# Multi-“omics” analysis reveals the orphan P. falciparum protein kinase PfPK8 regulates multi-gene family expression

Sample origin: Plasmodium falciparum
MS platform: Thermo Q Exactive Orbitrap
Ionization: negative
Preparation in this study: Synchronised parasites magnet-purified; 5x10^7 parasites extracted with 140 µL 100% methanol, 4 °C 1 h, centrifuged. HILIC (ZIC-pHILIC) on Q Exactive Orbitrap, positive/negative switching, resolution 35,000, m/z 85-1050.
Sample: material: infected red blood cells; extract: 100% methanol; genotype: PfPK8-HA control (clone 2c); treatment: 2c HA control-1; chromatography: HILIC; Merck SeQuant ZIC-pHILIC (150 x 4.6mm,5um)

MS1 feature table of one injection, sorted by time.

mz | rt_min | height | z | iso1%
90.953 | 4.69 | 7.3e4 | - | -
142.602 | 4.69 | 6.9e4 | - | -
568.363 | 4.71 | 1.4e5 | - | -
791.532 | 4.71 | 1.0e5 | - | -
271.167 | 4.71 | 1.0e5 | - | -
474.263 | 4.71 | 8.9e4 | - | -
130.095 | 4.71 | 7.3e4 | - | -
820.512 | 4.71 | 7.0e4 | - | -
803.568 | 4.71 | 6.0e4 | - | -
867.563 | 4.71 | 5.9e4 | - | -
464.315 | 4.71 | 5.8e4 | - | -
419.258 | 4.71 | 5.6e4 | - | -
136.999 | 4.71 | 5.4e4 | - | -
540.331 | 4.72 | 3.1e5 | 1 | 26
584.357 | 4.72 | 2.7e5 | 1 | 32
582.342 | 4.72 | 2.7e5 | - | -
242.176 | 4.72 | 2.1e5 | - | -
159.103 | 4.72 | 9.2e4 | - | -
860.538 | 4.72 | 7.6e4 | - | -
94.292 | 4.72 | 7.2e4 | - | -
311.236 | 4.72 | 6.3e4 | - | -
88.286 | 4.72 | 5.0e4 | - | -
570.378 | 4.74 | 9.5e4 | - | -
257.103 | 4.74 | 7.2e4 | - | -
120.067 | 4.74 | 5.1e4 | - | -
556.326 | 4.75 | 4.3e5 | 1 | 29
213.114 | 4.75 | 3.3e5 | - | -
448.308 | 4.75 | 2.0e5 | 1 | 33
283.298 | 4.75 | 1.3e5 | - | -
391.285 | 4.75 | 1.1e5 | - | -
245.140 | 4.75 | 1.1e5 | - | -
758.573 | 4.75 | 8.0e4 | - | -
135.092 | 4.77 | 4.0e5 | - | -
452.281 | 4.77 | 2.9e5 | 1 | 39
526.317 | 4.77 | 2.7e5 | 1 | 27
542.346 | 4.77 | 1.5e5 | - | -
156.098 | 4.77 | 1.1e5 | - | -
255.114 | 4.77 | 1.1e5 | - | -
99.045 | 4.77 | 1.0e5 | - | -
135.594 | 4.77 | 7.8e4 | - | -
697.481 | 4.77 | 6.3e4 | - | -
199.061 | 4.77 | 5.7e4 | - | -
178.051 | 4.78 | 2.6e5 | - | -
112.975 | 4.78 | 1.9e5 | - | -
187.134 | 4.78 | 1.6e5 | - | -
313.202 | 4.78 | 1.4e5 | - | -
214.145 | 4.78 | 1.2e5 | - | -
145.087 | 4.78 | 1.1e5 | - | -
203.129 | 4.78 | 1.0e5 | - | -
231.124 | 4.78 | 9.6e4 | - | -
512.301 | 4.78 | 8.5e4 | - | -
590.295 | 4.78 | 8.4e4 | - | -
283.224 | 4.78 | 7.1e4 | - | -
183.066 | 4.78 | 7.1e4 | - | -
241.648 | 4.80 | 2.3e5 | - | -
193.051 | 4.80 | 2.0e5 | - | -
154.087 | 4.80 | 1.8e5 | - | -
189.113 | 4.80 | 1.6e5 | - | -
203.093 | 4.80 | 1.5e5 | - | -
127.076 | 4.80 | 1.5e5 | - | -
648.337 | 4.80 | 1.3e5 | - | -
299.150 | 4.80 | 1.2e5 | - | -
524.359 | 4.80 | 1.2e5 | - | -
336.654 | 4.80 | 1.1e5 | - | -
169.087 | 4.80 | 1.0e5 | - | -
178.097 | 4.80 | 9.9e4 | - | -
344.036 | 4.80 | 9.1e4 | - | -
254.103 | 4.80 | 8.5e4 | - | -
725.829 | 4.80 | 7.9e4 | - | -
197.082 | 4.80 | 7.1e4 | - | -
141.056 | 4.80 | 7.1e4 | - | -
183.103 | 4.80 | 7.0e4 | - | -
296.797 | 4.81 | 5.3e5 | 3 | 86
391.209 | 4.81 | 4.9e5 | 1 | 20
201.077 | 4.81 | 4.8e5 | - | -
157.087 | 4.81 | 4.7e5 | - | -
364.820 | 4.81 | 4.6e5 | 3 | 44
381.179 | 4.81 | 4.4e5 | 2 | 50
597.386 | 4.81 | 4.2e5 | 1 | 35
199.098 | 4.81 | 3.8e5 | - | -
241.156 | 4.81 | 3.5e5 | - | -
483.319 | 4.81 | 3.4e5 | - | -
254.698 | 4.81 | 3.4e5 | 3 | 28
128.084 | 4.81 | 3.4e5 | - | -
272.161 | 4.81 | 3.3e5 | - | -
241.144 | 4.81 | 3.2e5 | - | -
408.226 | 4.81 | 3.1e5 | - | -
413.241 | 4.81 | 3.1e5 | - | -
242.140 | 4.81 | 3.0e5 | - | -
407.280 | 4.81 | 2.9e5 | 1 | 40
229.156 | 4.81 | 2.9e5 | - | -
715.469 | 4.81 | 2.8e5 | - | -
394.210 | 4.81 | 2.7e5 | - | -
525.236 | 4.81 | 2.7e5 | - | -
411.274 | 4.81 | 2.7e5 | 2 | 64
431.251 | 4.81 | 2.6e5 | - | -
596.402 | 4.81 | 2.6e5 | - | -
114.069 | 4.81 | 2.6e5 | - | -
356.220 | 4.81 | 2.5e5 | - | -
121.077 | 4.81 | 2.3e5 | - | -
1096.476 | 4.81 | 2.1e5 | - | -
536.237 | 4.81 | 2.0e5 | - | -
228.124 | 4.81 | 2.0e5 | - | -
285.171 | 4.81 | 1.9e5 | - | -
467.325 | 4.81 | 1.9e5 | - | -
380.175 | 4.81 | 1.9e5 | - | -
761.358 | 4.81 | 1.8e5 | - | -
484.303 | 4.81 | 1.7e5 | - | -
299.187 | 4.81 | 1.7e5 | - | -
366.215 | 4.81 | 1.7e5 | - | -
665.328 | 4.81 | 1.6e5 | 1 | 24
763.364 | 4.81 | 1.6e5 | 1 | 73
238.072 | 4.81 | 1.6e5 | - | -
585.289 | 4.81 | 1.6e5 | - | -
595.419 | 4.81 | 1.5e5 | - | -
213.077 | 4.81 | 1.5e5 | - | -
423.225 | 4.81 | 1.5e5 | - | -
286.177 | 4.81 | 1.4e5 | - | -
171.066 | 4.81 | 1.3e5 | - | -
306.077 | 4.81 | 1.3e5 | - | -
674.317 | 4.81 | 1.2e5 | - | -
315.182 | 4.81 | 1.2e5 | - | -
334.152 | 4.81 | 1.2e5 | - | -
716.305 | 4.81 | 1.2e5 | - | -
459.247 | 4.81 | 1.1e5 | - | -
217.108 | 4.81 | 1.1e5 | - | -
97.066 | 4.81 | 1.1e5 | - | -
660.280 | 4.81 | 1.1e5 | - | -
175.098 | 4.81 | 1.1e5 | - | -
169.051 | 4.81 | 1.0e5 | - | -
726.370 | 4.81 | 1.0e5 | - | -
189.077 | 4.81 | 1.0e5 | - | -
241.108 | 4.81 | 1.0e5 | - | -
310.130 | 4.81 | 9.5e4 | - | -
273.135 | 4.81 | 9.5e4 | - | -
149.090 | 4.81 | 9.4e4 | - | -
872.600 | 4.81 | 9.2e4 | - | -
259.118 | 4.81 | 9.1e4 | - | -
245.103 | 4.81 | 9.0e4 | - | -
259.155 | 4.81 | 8.7e4 | - | -
710.481 | 4.81 | 8.6e4 | - | -
227.093 | 4.81 | 7.9e4 | - | -
497.335 | 4.81 | 7.7e4 | - | -
200.129 | 4.81 | 5.7e4 | - | -
225.150 | 4.81 | 5.4e4 | - | -
127.040 | 4.83 | 5.0e5 | - | -
445.700 | 4.83 | 3.6e5 | 2 | 58
187.061 | 4.83 | 3.4e5 | - | -
143.071 | 4.83 | 3.2e5 | - | -
599.305 | 4.83 | 2.9e5 | - | -
892.407 | 4.83 | 2.7e5 | 1 | 42
438.235 | 4.83 | 2.3e5 | - | -
424.221 | 4.83 | 2.1e5 | - | -
688.332 | 4.83 | 1.9e5 | - | -
257.139 | 4.83 | 1.8e5 | - | -
271.155 | 4.83 | 1.8e5 | - | -
157.051 | 4.83 | 1.6e5 | - | -
384.845 | 4.83 | 1.4e5 | - | -
243.124 | 4.83 | 1.3e5 | - | -
386.230 | 4.83 | 1.2e5 | - | -
107.061 | 4.83 | 1.2e5 | - | -
230.139 | 4.83 | 1.1e5 | - | -
577.771 | 4.83 | 1.1e5 | - | -
426.236 | 4.83 | 1.0e5 | - | -
155.035 | 4.83 | 8.7e4 | - | -
470.286 | 4.83 | 8.4e4 | - | -
172.098 | 4.83 | 7.5e4 | - | -
145.051 | 4.84 | 2.6e5 | - | -
143.035 | 4.84 | 1.5e5 | - | -
264.117 | 4.84 | 1.3e5 | - | -
113.024 | 4.84 | 1.1e5 | - | -
514.673 | 4.84 | 8.5e4 | - | -
103.040 | 4.84 | 7.3e4 | - | -
530.234 | 4.84 | 6.6e4 | - | -
369.251 | 4.86 | 4.2e5 | - | -
440.251 | 4.86 | 3.2e5 | - | -
208.111 | 4.86 | 1.1e5 | - | -
469.278 | 4.86 | 9.4e4 | - | -
186.114 | 4.86 | 8.5e4 | - | -
224.166 | 4.88 | 6.0e4 | - | -
226.165 | 4.89 | 1.8e5 | - | -
369.190 | 4.89 | 6.4e4 | - | -
227.140 | 4.91 | 1.2e5 | - | -
255.205 | 4.91 | 1.1e5 | - | -
173.046 | 4.91 | 9.7e4 | - | -
359.125 | 4.91 | 6.7e4 | - | -
94.292 | 4.91 | 6.5e4 | - | -
781.546 | 4.91 | 5.9e4 | - | -
373.064 | 4.91 | 5.6e4 | - | -
370.254 | 4.91 | 5.4e4 | - | -
165.019 | 4.92 | 1.6e5 | - | -
87.045 | 4.92 | 1.4e5 | - | -
170.082 | 4.92 | 1.0e5 | - | -
152.072 | 4.92 | 9.7e4 | - | -
405.228 | 4.92 | 7.1e4 | - | -
662.509 | 4.92 | 5.6e4 | - | -
169.098 | 4.94 | 2.4e5 | - | -
201.124 | 4.94 | 1.3e5 | - | -
354.052 | 4.94 | 7.3e4 | - | -
190.055 | 4.95 | 2.0e5 | - | -
120.046 | 4.95 | 5.3e4 | - | -
1009.748 | 4.95 | 5.2e4 | - | -
713.496 | 4.97 | 2.9e5 | - | -
770.506 | 4.97 | 6.0e4 | - | -
113.061 | 4.97 | 5.0e4 | - | -
686.478 | 4.98 | 6.3e4 | - | -
283.207 | 5.00 | 6.0e4 | - | -
283.231 | 5.01 | 1.2e5 | - | -
116.960 | 5.01 | 5.6e4 | - | -
832.600 | 5.03 | 9.6e4 | - | -
813.547 | 5.05 | 5.8e4 | - | -
824.591 | 5.05 | 5.5e4 | - | -
208.062 | 5.05 | 5.1e4 | - | -
90.953 | 5.06 | 7.1e4 | - | -
94.292 | 5.06 | 6.9e4 | - | -
94.068 | 5.06 | 5.8e4 | - | -
659.490 | 5.06 | 5.4e4 | - | -
205.607 | 5.06 | 5.3e4 | - | -
700.498 | 5.08 | 1.1e5 | - | -
835.594 | 5.08 | 9.6e4 | - | -
131.035 | 5.08 | 7.2e4 | - | -
158.082 | 5.08 | 7.1e4 | - | -
697.481 | 5.08 | 5.5e4 | - | -
743.485 | 5.08 | 5.4e4 | - | -
305.249 | 5.08 | 5.4e4 | - | -
112.994 | 5.09 | 2.4e5 | - | -
91.022 | 5.09 | 8.8e4 | - | -
112.973 | 5.09 | 7.4e4 | - | -
722.513 | 5.09 | 6.7e4 | - | -
166.040 | 5.09 | 6.1e4 | - | -
147.030 | 5.11 | 6.9e4 | - | -
308.125 | 5.12 | 3.1e5 | 1 | 17
412.220 | 5.12 | 1.4e5 | - | -
778.567 | 5.12 | 1.0e5 | - | -
820.736 | 5.14 | 5.1e4 | - | -
267.233 | 5.20 | 5.0e4 | - | -
243.135 | 5.22 | 1.0e5 | - | -
267.146 | 5.22 | 8.4e4 | - | -
357.089 | 5.22 | 6.7e4 | - | -
166.040 | 5.22 | 6.1e4 | - | -
537.508 | 5.22 | 5.6e4 | - | -
417.200 | 5.23 | 1.2e5 | - | -
830.593 | 5.23 | 8.9e4 | - | -
164.035 | 5.25 | 2.7e5 | - | -
100.986 | 5.25 | 1.1e5 | - | -
112.972 | 5.25 | 6.3e4 | - | -
779.570 | 5.25 | 5.2e4 | - | -
686.477 | 5.26 | 5.5e4 | - | -
832.578 | 5.29 | 9.5e4 | - | -
834.525 | 5.29 | 8.8e4 | - | -
828.575 | 5.29 | 5.2e4 | - | -
897.608 | 5.31 | 5.9e4 | - | -
698.482 | 5.32 | 5.3e4 | - | -
225.025 | 5.34 | 5.0e4 | - | -
835.593 | 5.35 | 1.2e5 | - | -
803.565 | 5.35 | 6.4e4 | - | -
94.068 | 5.35 | 5.0e4 | - | -
125.900 | 5.37 | 1.8e5 | - | -
241.057 | 5.37 | 7.9e4 | - | -
90.953 | 5.37 | 6.8e4 | - | -
127.897 | 5.37 | 5.7e4 | - | -
168.082 | 5.37 | 5.3e4 | - | -
341.183 | 5.40 | 1.6e5 | 1 | 25
835.606 | 5.40 | 1.4e5 | - | -
99.009 | 5.43 | 7.5e4 | - | -
283.238 | 5.43 | 5.1e4 | - | -
255.255 | 5.48 | 1.0e5 | - | -
283.207 | 5.49 | 5.4e4 | - | -
394.270 | 5.51 | 5.4e4 | - | -
376.279 | 5.53 | 5.2e4 | - | -
138.056 | 5.54 | 1.1e5 | - | -
187.109 | 5.54 | 1.0e5 | - | -
91.174 | 5.54 | 6.3e4 | - | -
860.538 | 5.54 | 5.8e4 | - | -
94.068 | 5.54 | 5.4e4 | - | -
758.571 | 5.57 | 7.3e4 | - | -
666.540 | 5.59 | 9.7e4 | - | -
778.563 | 5.62 | 6.1e4 | - | -
88.040 | 5.62 | 5.1e4 | - | -
255.269 | 5.63 | 6.2e4 | - | -
729.529 | 5.65 | 6.0e4 | - | -
808.510 | 5.65 | 5.8e4 | - | -
112.979 | 5.74 | 1.6e5 | - | -
258.135 | 5.77 | 1.2e5 | - | -
255.211 | 5.77 | 7.0e4 | - | -
445.085 | 5.77 | 5.4e4 | - | -
254.249 | 5.79 | 1.1e5 | - | -
383.176 | 5.79 | 9.8e4 | - | -
667.548 | 5.79 | 5.7e4 | - | -
218.103 | 5.81 | 6.5e4 | - | -
173.082 | 5.82 | 5.2e4 | - | -
301.166 | 5.85 | 5.2e4 | - | -
437.168 | 5.85 | 5.2e4 | - | -
487.306 | 5.85 | 5.1e4 | - | -
833.581 | 5.87 | 5.1e4 | - | -
382.173 | 5.88 | 4.5e5 | - | -
112.977 | 5.88 | 2.4e5 | - | -
341.147 | 5.88 | 7.9e4 | - | -
217.119 | 5.95 | 1.8e5 | - | -
778.573 | 5.95 | 8.5e4 | - | -
219.176 | 5.96 | 1.4e5 | - | -
700.503 | 6.00 | 7.4e4 | - | -
613.389 | 6.07 | 6.7e4 | 1 | 47
213.124 | 6.07 | 6.6e4 | - | -
835.594 | 6.25 | 1.0e5 | - | -
778.575 | 6.25 | 7.0e4 | - | -
112.997 | 6.26 | 1.2e5 | - | -
353.049 | 6.29 | 4.2e5 | - | -
136.040 | 6.29 | 7.4e4 | - | -
164.072 | 6.31 | 6.6e4 | - | -
438.236 | 6.31 | 5.3e4 | - | -
112.994 | 6.37 | 2.2e5 | - | -
354.053 | 6.37 | 9.0e4 | - | -
112.977 | 6.44 | 2.0e5 | - | -
112.997 | 6.45 | 8.5e4 | - | -
332.147 | 6.47 | 7.6e4 | - | -
103.015 | 6.47 | 5.7e4 | - | -
112.979 | 6.50 | 1.4e5 | - | -
312.266 | 6.50 | 8.2e4 | 1 | 18
834.513 | 6.53 | 9.5e4 | - | -
832.603 | 6.53 | 5.1e4 | - | -
112.977 | 6.56 | 2.1e5 | - | -
719.535 | 6.60 | 7.0e4 | - | -
1009.746 | 6.60 | 5.2e4 | - | -
87.618 | 6.63 | 5.1e4 | - | -
851.615 | 6.64 | 5.9e4 | - | -
769.559 | 6.66 | 7.8e4 | - | -
353.049 | 6.79 | 4.6e5 | 1 | 21
130.051 | 6.79 | 6.0e4 | - | -
746.563 | 6.80 | 2.0e5 | - | -
834.515 | 6.80 | 1.1e5 | - | -
112.996 | 6.82 | 1.4e5 | - | -
731.543 | 6.82 | 1.4e5 | - | -
911.566 | 6.82 | 8.3e4 | - | -
112.999 | 6.82 | 5.9e4 | - | -
227.179 | 6.82 | 5.8e4 | - | -
105.936 | 6.82 | 5.5e4 | - | -
108.996 | 6.82 | 5.5e4 | - | -
703.512 | 6.83 | 8.6e4 | 1 | 39
146.025 | 6.85 | 5.2e4 | - | -
1011.763 | 6.86 | 8.5e4 | - | -
838.555 | 6.86 | 6.8e4 | - | -
730.539 | 6.88 | 2.7e5 | - | -
112.979 | 6.88 | 1.5e5 | - | -
885.550 | 6.88 | 1.2e5 | - | -
866.574 | 6.90 | 5.6e4 | - | -
217.083 | 6.93 | 5.9e4 | - | -
112.979 | 6.99 | 1.5e5 | - | -
728.518 | 6.99 | 9.4e4 | - | -
1012.768 | 6.99 | 5.6e4 | - | -
255.261 | 6.99 | 5.4e4 | - | -
112.993 | 7.01 | 2.2e5 | - | -
883.535 | 7.02 | 7.0e4 | - | -
791.548 | 7.06 | 5.2e4 | - | -
690.506 | 7.09 | 7.1e4 | - | -
886.553 | 7.09 | 6.9e4 | - | -
859.535 | 7.10 | 1.7e5 | 1 | 59
836.538 | 7.12 | 3.4e5 | - | -
95.954 | 7.12 | 5.7e4 | - | -
809.516 | 7.12 | 5.3e4 | - | -
834.520 | 7.13 | 1.4e5 | - | -
887.563 | 7.15 | 7.4e4 | - | -
865.572 | 7.17 | 1.7e5 | - | -
88.040 | 7.17 | 6.1e4 | - | -
837.543 | 7.18 | 1.5e5 | - | -
99.045 | 7.20 | 1.1e5 | - | -
833.518 | 7.20 | 8.9e4 | - | -
808.506 | 7.20 | 8.1e4 | - | -
112.999 | 7.20 | 6.2e4 | - | -
760.514 | 7.21 | 3.6e5 | 1 | 47
784.514 | 7.21 | 2.3e5 | - | -
392.761 | 7.21 | 1.1e5 | - | -
728.524 | 7.21 | 7.0e4 | - | -
87.618 | 7.21 | 6.8e4 | - | -
785.518 | 7.26 | 1.1e5 | - | -
813.547 | 7.26 | 6.7e4 | - | -
393.769 | 7.28 | 2.5e5 | 2 | 52
393.263 | 7.28 | 6.1e4 | - | -
193.123 | 7.31 | 6.7e4 | - | -
379.753 | 7.31 | 6.4e4 | - | -
758.499 | 7.31 | 6.3e4 | 1 | 54
116.929 | 7.31 | 5.5e4 | - | -
255.205 | 7.32 | 5.7e4 | - | -
404.761 | 7.34 | 7.0e4 | - | -
528.268 | 7.39 | 7.9e4 | 1 | 31
145.051 | 7.39 | 5.5e4 | - | -
674.485 | 7.42 | 8.0e4 | - | -
103.999 | 7.43 | 5.7e4 | - | -
701.511 | 7.45 | 9.4e4 | - | -
112.972 | 7.45 | 7.9e4 | - | -
277.145 | 7.47 | 8.1e4 | - | -
112.977 | 7.50 | 2.3e5 | - | -
325.184 | 7.52 | 1.1e5 | 1 | 26
248.080 | 7.52 | 8.7e4 | - | -
269.212 | 7.53 | 5.9e4 | - | -
227.220 | 7.55 | 7.0e4 | - | -
435.227 | 7.55 | 6.8e4 | - | -
285.271 | 7.55 | 5.0e4 | - | -
876.690 | 7.56 | 2.9e5 | - | -
294.180 | 7.56 | 2.0e5 | - | -
